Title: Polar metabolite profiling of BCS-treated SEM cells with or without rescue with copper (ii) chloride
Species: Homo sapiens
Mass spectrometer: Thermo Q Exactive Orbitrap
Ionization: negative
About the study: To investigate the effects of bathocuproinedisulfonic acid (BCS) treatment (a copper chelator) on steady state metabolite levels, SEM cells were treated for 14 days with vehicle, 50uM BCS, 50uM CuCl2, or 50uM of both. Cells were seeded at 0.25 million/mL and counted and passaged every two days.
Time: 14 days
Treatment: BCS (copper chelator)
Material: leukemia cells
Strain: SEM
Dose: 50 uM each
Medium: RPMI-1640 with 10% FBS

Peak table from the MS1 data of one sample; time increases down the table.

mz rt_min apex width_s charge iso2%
159.041 9.45 3.4e5 40 - -
301.057 9.45 2.7e5 18 - -
387.058 9.45 2.5e5 24 1 -
233.030 9.45 2.0e5 20 - -
155.035 9.45 1.7e5 21 - -
343.031 9.45 1.4e5 16 - -
169.098 9.45 1.1e5 27 - -
422.003 9.47 1.2e5 11 - -
460.961 9.47 5.2e5 6 1 8
169.026 9.47 4.0e5 12 - -
266.999 9.47 2.4e5 16 - -
332.060 9.47 1.7e5 9 - -
241.145 9.47 1.4e5 9 - -
683.136 9.47 1.2e5 13 - -
367.089 9.47 1.2e5 26 - -
259.057 9.49 3.3e5 10 - -
302.100 9.49 1.2e5 9 - -
394.924 9.49 1.1e5 27 - -
535.027 9.50 5.8e5 16 1 -
211.025 9.50 5.4e5 15 - -
363.038 9.50 3.2e5 19 - -
185.987 9.50 3.0e5 13 - -
625.952 9.50 2.6e5 9 1 21
205.035 9.50 1.9e5 25 - -
562.057 9.50 1.5e5 6 - -
184.979 9.50 1.5e5 9 - -
170.028 9.50 1.2e5 43 - -
281.052 9.50 1.2e5 42 - -
416.947 9.50 1.2e5 30 - -
309.019 9.50 1.2e5 10 - -
339.959 9.50 1.1e5 12 - -
342.961 9.50 1.0e5 13 - -
135.045 9.50 1.0e5 13 - -
344.977 9.52 5.3e5 13 1 -
243.062 9.52 5.2e5 10 - -
682.133 9.52 5.2e5 12 - -
389.074 9.52 2.2e5 38 - -
399.012 9.52 1.8e5 7 - -
390.982 9.52 1.4e5 26 - -
185.969 9.52 2.3e5 33 - -
353.037 9.52 2.0e5 9 - -
239.020 9.52 1.7e5 25 - -
175.025 9.52 1.6e5 10 - -
329.052 9.52 1.5e5 48 - -
139.004 9.52 1.4e5 40 - -
531.976 9.52 1.2e5 10 1 -
249.025 9.52 1.1e5 13 - -
327.997 9.54 1.9e5 8 - -
343.993 9.54 1.5e5 10 - -
168.028 9.55 1.6e6 15 1 -
277.057 9.55 1.4e6 40 1 -
333.047 9.55 6.1e5 15 - -
332.076 9.55 5.1e5 37 - -
212.057 9.55 4.4e5 58 - -
334.076 9.55 4.4e5 22 1 -
372.971 9.55 3.8e5 12 - -
221.030 9.55 3.4e5 14 - -
272.041 9.55 3.4e5 18 - -
250.020 9.55 3.3e5 7 - -
331.055 9.55 3.3e5 7 - -
319.079 9.55 3.3e5 10 1 -
265.083 9.55 3.1e5 9 1 -
361.078 9.55 3.0e5 14 - -
292.068 9.55 2.8e5 10 - -
262.057 9.55 2.6e5 13 - -
407.084 9.55 2.6e5 28 - -
331.046 9.55 2.5e5 12 - -
227.067 9.55 2.2e5 7 - -
339.057 9.55 2.0e5 7 - -
289.068 9.55 2.0e5 10 - -
184.002 9.55 1.9e5 15 - -
144.007 9.55 1.9e5 18 - -
249.062 9.55 1.7e5 15 - -
293.099 9.55 1.7e5 6 - -
401.074 9.55 1.6e5 18 - -
274.029 9.55 1.6e5 18 - -
299.041 9.55 1.6e5 29 - -
96.009 9.55 1.4e5 61 - -
274.057 9.55 1.4e5 17 - -
363.094 9.55 1.3e5 12 - -
220.046 9.55 1.3e5 15 - -
333.068 9.55 1.3e5 26 - -
424.970 9.55 1.3e5 7 - -
357.047 9.55 1.3e5 15 - -
230.986 9.55 1.3e5 30 - -
359.045 9.55 1.2e5 10 - -
381.105 9.55 1.2e5 10 - -
537.024 9.55 1.2e5 16 - -
203.020 9.55 1.2e5 9 - -
264.983 9.55 1.1e5 9 - -
371.974 9.55 1.1e5 10 - -
323.042 9.57 4.3e5 13 1 -
357.134 9.57 1.8e5 11 - -
425.095 9.57 1.3e5 13 - -
276.073 9.57 1.2e5 12 - -
74.025 9.57 8.7e5 12 - -
147.043 9.57 6.2e5 10 - -
305.052 9.57 5.8e5 33 - -
134.049 9.57 5.2e5 7 - -
149.024 9.57 4.9e5 34 - -
